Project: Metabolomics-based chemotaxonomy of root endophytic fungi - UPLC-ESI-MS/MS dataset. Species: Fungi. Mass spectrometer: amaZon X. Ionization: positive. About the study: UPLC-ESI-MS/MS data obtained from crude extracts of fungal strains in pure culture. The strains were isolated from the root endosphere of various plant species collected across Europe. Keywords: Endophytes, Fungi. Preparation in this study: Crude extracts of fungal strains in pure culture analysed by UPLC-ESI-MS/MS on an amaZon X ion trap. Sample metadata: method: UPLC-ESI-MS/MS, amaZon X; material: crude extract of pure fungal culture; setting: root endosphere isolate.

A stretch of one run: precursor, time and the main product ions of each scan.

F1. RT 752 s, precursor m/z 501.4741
mz: 189.163 219.143 242.209 259.001 314.959 337.104 339.073 341.147 371.167 373.239 399.329 410.321 421.284 429.205 437.208 440.208 441.266 443.281 453.193 454.330 454.503 455.113 457.254 458.369 465.268 469.462 473.508 479.496 480.334 480.674 481.281 482.404 483.377 484.349 485.254 487.241
int: 7 6 6 8 9 7 10 6 9 10 13 8 7 7 9 12 12 10 7 8 7 22 44 7 21 9 8 10 8 8 22 100 56 17 9 7

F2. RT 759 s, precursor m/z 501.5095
mz: 245.086 287.056 300.178 305.327 336.100 358.265 380.248 388.211 390.166 391.337 394.184 402.303 409.907 410.164 411.165 436.079 437.349 438.258 439.301 441.249 448.788 454.045 455.233 455.972 456.356 457.284 458.192 460.301 465.152 468.683 482.304 483.347 484.107 484.409 485.308 487.331
int: 14 15 14 10 18 10 9 9 8 12 9 14 10 15 14 13 9 11 40 23 12 11 10 13 17 28 8 15 10 8 100 33 12 49 20 13

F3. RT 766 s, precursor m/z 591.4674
mz: 411.337 412.347 429.355 430.372 553.278 554.338 572.371
int: 100 29 13 4 2 5 2

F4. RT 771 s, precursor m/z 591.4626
mz: 294.069 297.213 312.008 334.108 337.361 405.351 411.334 412.308 427.285 429.403 430.278 465.198 478.226 506.225 507.172 508.206 509.213 510.190 511.203 532.414 541.959 545.181 546.308 547.257 553.371 554.426 555.490 572.112 573.170 573.594 574.208 574.954 575.278 575.913 578.059 581.241
int: 4 13 4 4 5 3 100 29 7 14 7 7 3 35 12 10 4 6 4 5 3 3 3 3 19 21 5 4 6 6 4 4 4 4 3 4

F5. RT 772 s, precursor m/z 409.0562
mz: 195.098 223.151 237.170 251.181 255.181 263.196 264.215 265.108 267.191 268.235 277.182 279.199 281.195 282.201 283.155 284.174 285.221 291.214 295.226 296.210 305.251 307.233 309.208 310.217 319.282 323.259 333.234 337.219 347.293 349.254 350.281 366.273 389.305 390.310 391.256 392.263
int: 3 6 3 3 10 10 4 2 10 2 5 3 45 12 7 7 6 9 30 6 3 6 25 5 4 4 3 3 5 30 13 3 100 35 18 3

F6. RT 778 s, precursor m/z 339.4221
mz: 121.137 135.114 139.146 143.125 149.124 151.172 153.171 157.159 163.153 167.133 171.131 177.206 181.179 185.145 191.196 195.154 199.141 205.189 209.187 213.145 219.210 223.115 227.142 233.254 237.241 241.131 251.265 255.195 265.277 269.174 283.214 303.291 304.342 320.784 321.289 322.286
int: 2 3 3 3 2 2 5 5 3 4 4 3 4 8 2 3 5 3 5 5 3 2 10 3 3 7 3 9 2 7 3 27 8 2 100 20

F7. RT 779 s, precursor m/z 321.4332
mz: 113.055 121.051 123.118 125.133 132.897 135.073 137.174 149.138 177.139 179.092 185.240 191.080 193.071 205.084 207.246 219.079 221.221 223.205 233.197 234.250 237.146 247.112 262.112 286.303 302.338 303.283 304.303
int: 2 6 6 3 2 5 5 8 5 2 2 4 1 3 2 2 2 1 5 1 1 3 2 1 1 100 20

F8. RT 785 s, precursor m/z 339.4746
mz: 127.147 149.109 151.167 153.037 167.100 177.117 184.961 199.072 205.088 209.137 210.159 212.964 219.170 227.082 237.114 238.960 241.127 247.116 255.052 263.303 265.194 269.029 269.270 291.981 303.357 321.275 322.294 335.741
int: 4 3 5 8 3 8 7 4 3 3 7 12 5 8 3 4 5 3 4 4 6 2 12 4 26 100 26 4

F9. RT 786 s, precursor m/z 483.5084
mz: 185.107 200.152 228.245 229.226 282.276 283.318 296.315 300.218 310.335 313.205 325.206 328.277 330.272 345.264 346.205 355.253 356.210 411.282 421.369 427.334 433.156 435.266 437.138 440.291 454.407 457.685 463.402 464.218 464.482 465.212 465.398 466.312 466.479 467.518 477.359 479.322
int: 3 6 100 7 13 3 5 25 6 5 5 6 3 5 4 8 6 4 4 14 3 3 4 4 4 3 14 6 4 18 14 19 4 3 4 7

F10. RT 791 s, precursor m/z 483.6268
mz: 191.053 192.053 227.134 228.260 244.240 272.333 283.181 297.291 327.194 341.178 353.240 356.171 396.224 403.214 411.254 418.209 421.397 427.306 427.452 433.183 439.170 440.133 441.203 449.312 451.188 454.350 456.197 461.147 464.258 464.532 464.982 465.391 466.157 466.380 466.491 467.329
int: 10 10 10 100 28 32 30 20 10 10 26 12 10 17 15 10 9 40 9 15 14 9 30 18 19 9 14 9 40 18 15 55 18 46 9 41

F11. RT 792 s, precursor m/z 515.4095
mz: 240.084 256.232 257.169 273.083 283.328 285.291 312.311 339.272 347.278 362.122 371.237 391.224 395.278 396.394 397.373 405.241 411.240 412.275 427.176 435.295 436.287 446.178 451.333 456.326 465.022 466.240 470.390 476.027 477.258 477.964 481.257 490.935 491.925 494.226 496.315 498.916
int: 2 13 6 3 11 3 3 2 6 3 4 3 100 26 3 2 4 3 3 34 7 2 2 2 3 2 9 2 2 3 4 3 3 3 4 2

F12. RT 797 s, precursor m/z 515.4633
mz: 232.209 239.095 257.261 259.183 283.205 284.333 319.187 334.397 347.254 366.206 380.370 395.362 396.336 397.192 402.349 435.313 436.306 445.162 459.111 471.266 475.991 478.479 479.350 481.261 485.360 493.821 496.186 497.219 498.106 498.362 499.408 501.327 502.457 506.300 507.190 507.799
int: 3 4 8 3 6 6 4 3 6 5 4 100 26 6 4 37 8 5 4 3 4 4 8 6 4 3 10 10 3 3 3 6 4 3 5 4

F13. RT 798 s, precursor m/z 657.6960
mz: 309.126 319.200 331.150 349.107 372.274 375.188 376.229 377.110 378.387 469.309 471.313 484.342 493.266 502.372 527.224 530.236 569.348 570.427 571.252 572.124 595.519 596.312 611.153 615.006 619.438 623.129 623.410 626.297 626.645 637.358 638.414 639.130 639.431 640.183 641.386 655.383
int: 4 4 5 7 7 100 20 7 4 5 4 10 4 12 4 5 8 4 5 4 4 5 5 6 5 4 6 4 6 5 11 8 13 4 4 6

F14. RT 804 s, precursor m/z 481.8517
mz: 227.134 239.032 243.104 248.970 265.051 272.196 277.197 283.026 283.167 343.031 355.178 356.144 403.133 404.090 405.125 420.277 421.143 421.473 422.456 435.309 436.347 437.351 438.971 440.043 441.427 448.261 458.517 458.873 459.428 460.688 462.344 463.290 464.422 465.335 466.355 471.265
int: 22 17 18 22 39 18 16 16 15 26 65 15 33 25 46 17 29 20 16 85 37 86 54 51 16 36 18 19 20 16 43 100 74 39 16 25

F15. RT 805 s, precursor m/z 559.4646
mz: 276.219 282.275 287.117 301.257 397.351 404.995 433.026 439.316 440.358 455.329 471.226 479.288 480.186 513.282 514.317 517.239 523.357 528.296 529.338 536.317 537.047 538.258 539.174 539.371 539.540 540.388 541.280 542.246 548.105 548.644 549.149 549.675 550.201 551.284 556.666 557.342
int: 14 7 5 5 7 6 5 100 20 8 6 27 6 9 6 9 9 8 5 7 5 5 5 7 9 24 24 12 5 6 9 5 6 7 5 16

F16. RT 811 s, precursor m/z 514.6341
mz: 212.265 240.254 241.275 256.250 257.277 268.258 422.499 423.481 477.182
int: 1 25 3 4 2 2 100 33 1

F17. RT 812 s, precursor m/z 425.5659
mz: 147.096 159.076 161.115 173.055 175.163 181.048 187.113 189.076 191.086 203.157 205.179 213.217 215.096 217.252 219.149 231.129 245.106 257.142 271.168 273.178 282.148 295.245 296.288 299.188 309.094 313.227 327.259 329.130 338.279 379.220 383.376 391.310 406.237 407.307 408.355 409.264
int: 8 12 10 12 11 8 6 6 20 9 10 9 12 7 12 24 6 9 13 6 6 10 10 9 5 11 6 6 9 7 6 10 8 100 31 32

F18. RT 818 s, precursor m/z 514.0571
mz: 256.282 257.273 258.156 270.299 271.279 282.241 283.256 300.250 301.268 422.515 438.417 477.420 494.398 494.563 495.343 495.593 496.442
int: 100 18 1 3 1 6 2 18 5 10 1 3 9 1 2 1 2

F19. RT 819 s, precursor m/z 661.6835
mz: 309.240 319.084 336.150 337.210 361.232 407.209 420.303 437.209 454.491 460.209 489.349 490.086 495.110 527.334 527.716 549.217 551.185 561.228 563.253 579.118 581.261 595.241 597.473 598.557 600.135 607.347 625.424 629.336 630.553 642.250 642.542 643.399 644.297 645.085 645.530 655.273
int: 32 23 39 27 41 27 28 22 23 26 50 34 34 32 26 26 49 37 44 38 57 27 81 42 25 33 32 29 28 26 24 100 25 30 51 57

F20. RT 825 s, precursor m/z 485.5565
mz: 149.176 199.116 233.016 255.085 261.123 272.241 289.116 291.193 295.147 311.147 325.178 340.241 343.178 368.210 369.272 377.209 378.209 385.366 395.264 401.241 413.465 417.178 420.389 423.250 437.147 445.210 456.350 457.272 458.428 459.397 464.929 465.290 466.430 467.262 469.326 483.303
int: 14 11 17 81 14 10 39 11 12 20 20 24 10 13 11 19 9 13 31 16 11 13 15 19 9 11 29 17 19 23 18 17 100 24 13 11

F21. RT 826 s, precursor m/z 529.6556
mz: 231.116 276.116 277.247 295.217 302.084 335.053 337.240 349.272 362.178 372.365 376.303 400.991 401.339 413.221 415.147 418.291 425.304 429.282 441.362 443.178 449.178 451.178 465.303 465.990 470.366 483.305 484.281 485.182 492.492 504.756 506.522 510.516 511.320 511.871 512.089 520.589
int: 22 46 22 42 23 19 20 30 30 58 57 35 28 90 48 36 19 24 42 46 21 34 19 27 18 19 25 38 21 19 59 37 100 19 23 20

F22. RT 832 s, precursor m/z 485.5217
mz: 148.093 187.226 189.134 255.152 260.051 281.116 305.160 315.132 343.178 354.138 360.132 361.055 372.043 374.145 381.147 388.190 401.148 413.203 421.257 437.289 438.731 439.358 440.488 441.426 443.164 445.022 456.300 457.234 461.554 464.712 466.267 467.352 468.431 469.275 476.241 481.972
int: 44 51 50 52 37 39 54 43 61 58 83 38 54 36 45 41 39 41 100 53 55 72 70 85 42 42 96 58 65 65 59 55 45 37 57 35

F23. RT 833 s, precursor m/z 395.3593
mz: 125.154 183.070 185.199 199.089 200.994 214.085 227.086 237.115 241.059 251.156 253.172 254.200 267.151 268.117 269.145 270.124 271.224 272.246 279.133 283.223 293.196 294.265 297.276 298.118 307.196 308.197 311.222 312.210 325.211 326.182 335.300 336.212 337.239 338.224 377.311 378.293
int: 6 5 4 5 7 5 4 7 6 28 11 6 4 10 36 6 10 6 5 7 38 6 6 4 23 8 100 18 14 8 4 6 10 7 87 21

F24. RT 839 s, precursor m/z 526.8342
mz: 270.274 271.308 272.281 282.312 283.269 300.269 301.211 508.452 509.475
int: 100 16 2 10 1 24 5 5 1

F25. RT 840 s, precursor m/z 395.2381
mz: 145.154 147.167 173.100 199.067 213.128 215.120 225.083 229.098 237.157 239.162 251.083 252.166 253.172 267.165 268.146 269.178 271.212 283.175 291.147 293.193 295.206 297.188 305.044 307.228 309.166 311.220 312.111 323.225 325.189 335.278 351.171 353.116 365.256 375.248 377.302 378.345
int: 6 9 11 7 10 6 7 9 13 7 28 7 12 20 34 54 13 10 6 43 11 10 8 19 9 75 10 8 18 19 9 8 9 30 100 11

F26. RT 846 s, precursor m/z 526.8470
mz: 265.288 270.279 271.280 272.328 282.229 283.228 300.249 301.261 484.076 485.059 490.456 507.398 508.456 508.738 509.258 509.546 510.323
int: 1 100 17 2 7 2 19 4 2 1 1 1 8 2 1 4 2

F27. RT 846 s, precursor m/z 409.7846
mz: 133.038 134.089 159.094 161.076 162.067 163.089 173.031 187.099 189.145 190.044 191.071 229.255 231.124 257.151 267.108 269.199 283.126 284.086 285.125 286.186 287.171 288.004 288.766 289.111 290.201 293.181 297.173 311.212 312.177 323.204 325.158 339.173 380.296 391.254 392.321 393.284
int: 4 4 5 4 28 4 4 3 7 53 15 6 10 4 5 4 100 17 26 4 5 4 6 17 5 3 6 7 6 4 4 5 10 17 7 18

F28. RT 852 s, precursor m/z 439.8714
mz: 133.121 163.198 191.227 196.042 207.216 231.168 239.124 241.131 257.125 281.150 287.168 295.182 298.331 307.213 310.172 311.185 315.122 327.035 327.301 337.339 351.184 362.233 378.326 380.210 383.346 392.968 393.239 394.289 403.325 405.175 407.213 420.501 421.269 421.874 422.276 423.364
int: 12 15 18 17 17 54 14 12 15 12 12 11 19 13 14 38 16 18 19 11 13 11 16 18 19 16 24 13 19 24 14 24 100 11 22 51

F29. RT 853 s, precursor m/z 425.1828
mz: 173.086 177.155 189.145 191.180 201.180 205.137 215.119 217.183 229.167 231.211 243.120 245.170 269.129 273.154 283.258 285.134 287.186 301.167 311.238 313.094 327.214 341.240 343.222 355.189 367.287 369.263 377.257 379.252 380.361 382.204 393.234 400.780 402.130 405.259 407.301 408.350
int: 11 11 15 15 10 8 8 14 8 18 10 13 10 8 12 13 27 12 9 11 11 8 9 8 10 8 10 32 9 21 8 11 15 12 100 31

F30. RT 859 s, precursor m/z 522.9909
mz: 197.209 249.078 255.053 268.241 270.301 272.282 297.713 298.358 299.363 396.150 463.342 481.216 505.272 506.213 506.543 514.304
int: 1 1 1 3 100 1 1 93 25 1 2 2 1 2 1 2

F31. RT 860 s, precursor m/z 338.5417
mz: 107.062 109.138 111.112 121.165 123.067 125.134 128.143 135.131 137.155 142.122 149.147 151.105 177.162 179.189 184.149 185.137 191.181 195.104 198.209 206.996 209.117 219.146 221.146 233.161 235.077 237.049 240.251 247.216 254.222 268.271 282.286 303.308 304.325 320.872 321.292 322.296
int: 6 6 6 14 7 8 5 19 9 6 12 4 5 7 5 5 11 4 4 4 4 5 5 11 4 4 7 6 8 9 5 100 25 4 97 22

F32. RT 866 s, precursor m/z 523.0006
mz: 197.111 255.119 264.147 268.306 270.314 271.329 283.035 296.214 298.368 299.307 307.057 315.194 323.209 332.258 360.295 361.323 365.084 375.288 379.206 393.268 421.295 423.115 440.293 443.118 453.249 459.522 463.230 465.292 475.398 477.168 479.525 481.298 504.203 505.313 506.221 506.437
int: 3 14 2 5 70 24 4 4 100 20 2 3 3 3 7 2 3 2 3 5 4 3 2 5 2 2 3 10 3 2 2 3 4 7 3 2

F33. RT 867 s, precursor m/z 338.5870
mz: 100.139 109.148 111.139 121.097 135.131 137.148 139.105 142.008 149.133 150.022 156.146 163.194 170.140 177.158 181.125 191.051 199.011 205.105 209.167 210.990 213.127 233.150 237.120 240.226 241.094 247.188 251.202 266.080 282.233 296.238 296.866 297.060 303.306 304.314 321.277 322.249
int: 4 6 4 3 11 3 5 5 7 3 4 9 3 7 5 4 3 9 4 3 3 8 4 3 5 5 5 6 6 4 3 4 100 13 88 10

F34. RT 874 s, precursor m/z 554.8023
mz: 227.116 255.036 270.271 271.250 273.142 282.289 283.168 298.312 300.289 301.344 309.116 310.371 311.348 313.127 314.067 321.303 326.971 328.309 329.275 411.334 475.377 479.178 491.437 492.584 507.222 510.309 515.210 518.367 519.342 528.304 536.512 537.390 537.608 538.424 546.897 551.522
int: 2 4 80 14 3 6 2 100 16 9 1 7 6 9 2 1 3 21 4 2 2 2 3 1 2 3 1 1 2 3 14 5 3 1 2 2

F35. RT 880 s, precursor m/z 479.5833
mz: 152.084 176.992 185.179 195.053 197.100 198.077 239.124 263.085 265.196 330.272 331.786 339.230 340.116 350.157 355.255 393.272 412.805 413.961 419.307 421.303 429.464 432.275 433.129 435.172 438.429 439.164 451.358 457.210 457.808 458.800 459.041 460.188 460.394 461.310 462.348 463.407
int: 6 6 6 5 100 12 16 12 6 8 7 7 5 11 5 6 13 5 6 6 8 5 5 21 6 8 6 8 13 14 6 6 7 26 5 6

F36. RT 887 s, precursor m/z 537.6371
mz: 197.105 213.057 214.083 239.177 255.133 256.161 256.992 287.022 299.039 315.678 490.768 491.065 491.356 491.519 492.147 492.388 493.249 512.428
int: 11 8 2 1 100 11 2 1 1 2 3 1 11 2 2 7 1 1

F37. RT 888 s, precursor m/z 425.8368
mz: 145.098 147.137 149.193 153.097 159.167 163.146 173.168 177.096 187.085 188.147 189.098 191.147 201.139 203.093 213.142 215.144 217.112 227.129 229.138 231.161 255.127 257.195 269.208 271.155 282.176 283.183 284.184 285.186 301.180 315.233 351.343 377.303 380.244 406.846 407.357 408.344
int: 7 4 7 7 10 6 6 10 9 5 4 4 6 5 4 6 10 18 14 14 6 7 5 8 5 9 4 12 8 6 4 4 6 4 100 15

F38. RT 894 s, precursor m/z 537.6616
mz: 197.099 198.080 213.075 215.175 253.098 255.122 256.125 257.168 350.210 421.375 448.220 479.317 490.335 492.399 493.291 497.257
int: 14 1 8 1 2 100 16 2 1 2 1 3 1 1 1 3

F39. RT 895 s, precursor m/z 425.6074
mz: 121.097 149.088 159.025 163.112 175.140 176.993 189.127 191.158 215.160 217.220 227.088 229.155 231.208 232.147 233.083 255.212 257.134 259.196 269.241 271.276 273.187 283.170 285.093 299.164 301.290 303.133 313.214 355.248 365.241 367.327 379.298 380.241 406.267 406.946 407.324 408.228
int: 5 5 5 5 7 7 15 9 14 8 6 11 10 5 8 6 13 7 6 7 5 13 9 6 7 7 6 5 6 11 6 8 10 5 100 27

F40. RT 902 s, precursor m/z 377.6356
mz: 127.980 129.084 141.006 142.076 143.045 149.153 157.078 158.095 159.155 160.081 163.086 169.086 171.134 172.062 183.147 185.098 194.963 196.029 197.049 198.055 199.115 205.198 209.131 211.105 213.098 219.147 223.085 224.053 225.102 237.085 250.930 251.188 252.254 253.135 293.105 307.118
int: 6 12 4 15 4 8 75 13 93 17 5 6 100 6 11 25 4 4 35 6 13 9 6 18 7 4 7 5 8 5 4 32 13 25 12 4
